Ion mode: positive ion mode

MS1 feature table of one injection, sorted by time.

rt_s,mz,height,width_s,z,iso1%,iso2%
230,155.002,1.8e1,6,-,-,-
231,608.109,4.8e1,4,-,-,-
231,1214.201,3.9e1,3,-,-,-
231,597.158,2.4e1,4,-,-,-
231,609.103,1.9e1,6,-,-,-
231,339.045,1.4e1,3,-,-,-
232,680.055,3.4e1,2,-,-,-
232,614.142,2.6e1,7,-,-,-
232,111.983,2.0e1,8,-,-,-
232,158.005,1.3e1,5,-,-,-
233,587.136,2.5e1,5,-,-,-
233,114.972,1.1e1,4,-,-,-
233,115.961,1.0e1,6,-,-,-
233,592.117,3.2e1,3,-,-,-
233,1182.210,1.5e1,3,-,-,-
233,901.146,8.1e0,3,-,-,-
234,151.110,9.2e0,3,-,-,-
235,667.074,2.8e1,5,-,-,-
235,662.072,1.7e1,4,-,-,-
235,143.959,7.7e0,4,-,-,-
235,450.116,2.8e1,4,-,-,-
235,545.037,2.6e1,4,-,-,-
236,644.148,2.0e1,3,-,-,-
236,649.123,1.5e1,3,-,-,-
236,114.968,8.1e0,5,-,-,-
237,158.001,1.7e1,4,-,-,-
238,100.509,1.1e1,4,-,-,-
239,422.155,4.0e1,4,-,-,-
239,291.177,2.0e1,2,-,-,-
239,175.147,1.7e1,3,-,-,-
239,114.965,1.1e1,5,-,-,-
240,378.163,7.7e0,3,-,-,-
240,102.088,1.9e1,5,-,-,-
241,209.151,3.1e1,3,-,-,-
241,149.952,7.1e0,5,-,-,-
242,652.809,5.0e1,3,-,-,-
242,186.957,3.8e1,11,-,-,-
242,337.051,2.1e1,4,-,-,-
242,110.020,1.2e1,7,-,-,-
242,437.198,1.0e1,4,-,-,-
